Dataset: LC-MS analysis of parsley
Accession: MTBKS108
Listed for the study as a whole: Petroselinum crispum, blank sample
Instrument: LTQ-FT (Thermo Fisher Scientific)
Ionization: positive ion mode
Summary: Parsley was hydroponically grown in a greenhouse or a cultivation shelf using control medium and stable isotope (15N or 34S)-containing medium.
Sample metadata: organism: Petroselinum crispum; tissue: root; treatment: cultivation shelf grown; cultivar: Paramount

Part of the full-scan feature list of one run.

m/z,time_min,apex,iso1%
614.3359,87.85,3.9e4,-
691.1269,87.85,3.2e4,-
552.9063,87.85,3.2e4,-
998.4539,87.92,4.1e4,67
457.1621,87.99,8.4e4,26
643.3627,87.99,5.6e4,44
691.0935,87.99,3.7e4,-
614.3034,88.02,4.4e4,-
552.8770,88.02,4.0e4,-
801.3849,88.02,3.6e4,48
503.2747,88.02,3.4e4,23
647.2792,88.02,3.0e4,83
473.2532,88.05,9.6e4,27
441.1881,88.05,7.2e4,21
859.3878,88.09,6.0e4,53
875.3615,88.09,5.3e4,52
401.1891,88.09,2.9e4,39
552.8666,88.12,3.5e4,-
691.1086,88.15,3.4e4,-
284.2007,88.39,3.2e4,-
552.8941,88.46,3.1e4,-
614.3222,88.63,3.5e4,-
614.3054,88.81,3.4e4,-
552.8764,88.81,3.1e4,-
691.0917,88.81,3.0e4,-
277.1433,88.88,4.1e4,17
614.3144,88.98,3.7e4,-
619.4104,89.05,3.3e4,37
506.3242,89.15,4.5e4,34
614.3404,89.29,3.5e4,-
552.9077,89.29,3.2e4,-
691.1313,89.29,3.1e4,-
344.2220,89.36,5.1e4,29
691.1141,89.39,3.3e4,-
614.3280,89.43,4.0e4,-
808.6252,89.46,7.8e4,49
614.3138,89.49,4.3e4,-
552.8819,89.49,3.7e4,-
691.1011,89.49,3.6e4,-
496.3291,89.52,8.3e4,31
552.8894,89.55,3.3e4,-
518.3218,89.59,2.9e4,-
552.8821,89.72,3.5e4,-
614.2984,89.79,3.1e4,-
808.4203,90.16,9.2e4,46
614.3446,90.16,2.9e4,-
327.2713,90.27,5.3e4,29
614.3345,90.27,3.5e4,-
614.3222,90.30,3.7e4,-
302.2112,90.40,4.5e4,24
614.3131,90.40,4.2e4,-
552.8845,90.40,3.5e4,-
691.0990,90.40,3.5e4,-
522.3440,90.43,2.9e4,-
523.3585,90.46,1.2e5,14
552.9081,90.46,4.1e4,-
691.1281,90.46,4.0e4,-
502.6449,90.46,2.9e4,-
552.8988,90.49,4.0e4,-
691.1173,90.49,3.8e4,-
193.0851,90.49,3.5e4,-
834.6400,90.53,7.3e4,41
552.9223,90.53,3.1e4,-
193.0855,90.56,4.9e4,17
614.3514,90.56,4.7e4,-
193.0859,90.59,6.2e4,14
691.1374,90.59,4.2e4,-
552.9153,90.59,3.9e4,-
473.2531,90.62,6.5e4,40
614.3037,90.69,4.0e4,-
691.1041,90.69,3.0e4,-
614.3177,90.73,3.7e4,-
552.8867,90.73,3.2e4,-
614.3401,90.80,4.0e4,-
552.9112,90.80,3.3e4,-
838.4303,90.83,1.0e5,51
552.9021,90.83,4.5e4,-
614.3300,90.87,5.1e4,-
691.1179,90.87,4.3e4,-
552.8965,90.93,3.7e4,-
282.2790,91.07,3.3e4,26
614.3377,91.17,4.0e4,-
691.1260,91.17,3.2e4,-
617.4312,91.20,9.1e4,42
691.1339,91.27,3.1e4,-
614.3545,91.31,4.1e4,-
824.4155,91.31,4.0e4,44
552.9207,91.31,3.4e4,-
691.1463,91.34,3.2e4,-
619.4106,91.55,4.3e4,35
691.1130,91.66,3.1e4,-
614.3266,91.69,3.7e4,-
552.8945,91.69,3.2e4,-
552.9036,91.93,3.2e4,-
282.2791,91.93,3.0e4,23
503.3554,91.97,3.0e4,-
614.3367,92.01,3.7e4,-
552.9056,92.01,3.3e4,-
691.1263,92.01,3.1e4,-
614.3259,92.25,3.4e4,-
614.3197,92.28,3.2e4,-
552.9125,92.32,3.3e4,-
614.3437,92.39,3.7e4,-
522.2486,92.42,3.2e4,37
505.2220,92.42,2.9e4,49
552.8877,92.49,3.2e4,-
691.1048,92.53,2.9e4,-
674.5178,92.63,4.6e4,39
614.3086,92.70,3.8e4,-
552.8807,92.70,3.6e4,-
691.0951,92.70,3.2e4,-
474.3788,92.73,4.0e4,32
614.2995,92.73,3.9e4,-
552.8730,92.73,3.3e4,-
691.0814,92.73,3.1e4,-
614.2931,92.77,2.9e4,-
614.3182,92.84,3.7e4,-
386.2325,92.84,2.8e4,22
614.3270,92.87,4.0e4,-
552.8897,92.87,3.4e4,-
691.1078,92.87,3.2e4,-
619.4106,93.08,4.8e4,43
614.3373,93.08,3.7e4,-
523.3586,93.11,4.4e4,-
552.9172,93.11,2.9e4,-
617.4312,93.18,4.3e4,48
614.3504,93.18,3.4e4,-
552.9064,93.24,3.2e4,-
691.1280,93.28,3.2e4,-
327.2713,93.31,6.7e4,19
824.4157,93.38,4.6e4,45
552.9147,93.49,3.2e4,-
193.0859,93.52,4.3e4,12
413.1569,93.56,5.6e4,-
429.1308,93.59,7.3e4,22
614.3150,93.59,3.4e4,-
691.1032,93.59,3.0e4,-
614.3284,93.69,3.5e4,-
614.3194,93.79,4.2e4,-
552.8928,93.79,3.9e4,-
691.1072,93.79,3.4e4,-
457.2948,93.79,3.3e4,35
403.1879,93.79,2.9e4,20
827.3849,93.83,8.7e4,51
327.2713,93.83,6.4e4,-
614.3084,93.86,3.6e4,-
552.8791,93.86,3.1e4,-
691.0942,93.86,3.0e4,-
614.2953,93.93,4.0e4,-
552.8674,93.93,3.5e4,-
691.0801,93.93,3.2e4,-
619.4105,93.97,4.6e4,53
614.2846,94.00,3.6e4,-
691.0672,94.00,3.2e4,-
552.8588,94.00,3.0e4,-
552.8855,94.11,3.4e4,-
614.3115,94.14,3.6e4,-
552.9000,94.32,3.1e4,-
691.1209,94.32,3.1e4,-
614.3200,94.39,4.0e4,-
691.1087,94.39,3.6e4,-
552.8912,94.42,3.1e4,-
614.3351,94.46,3.4e4,-
614.3432,94.49,3.1e4,-
552.9105,94.49,2.9e4,-
327.2713,94.64,7.1e4,-
477.1545,94.75,3.4e4,33
552.8892,94.81,3.6e4,-
527.3520,94.95,4.6e4,36
628.3996,94.99,4.5e4,40
467.3308,94.99,4.0e4,38
614.3052,95.09,4.3e4,-
552.8764,95.09,4.0e4,-
691.0906,95.09,3.4e4,-
614.3334,95.12,2.9e4,-
447.2295,95.15,3.5e4,31
391.2630,95.19,9.2e4,31
431.2556,95.19,5.5e4,36
454.2951,95.22,5.8e4,26
614.3104,95.22,4.6e4,-
552.8815,95.22,3.7e4,-
502.6185,95.22,2.9e4,-
691.0949,95.26,4.4e4,-
614.2944,95.36,4.3e4,-
552.8661,95.36,3.7e4,-
691.0801,95.36,3.4e4,-
507.1650,95.52,3.7e4,32
614.2837,95.56,3.9e4,-
552.8553,95.56,3.5e4,-
691.0651,95.56,3.0e4,-
614.3158,95.63,3.0e4,-
552.8822,95.66,4.5e4,-
502.6206,95.66,3.2e4,-
327.2713,95.70,7.6e4,-
691.1099,95.70,3.7e4,-
285.1848,95.73,5.7e4,25
552.8969,95.73,4.4e4,-
614.3375,95.77,4.3e4,-
614.3261,95.80,4.9e4,-
691.1158,95.80,4.3e4,-
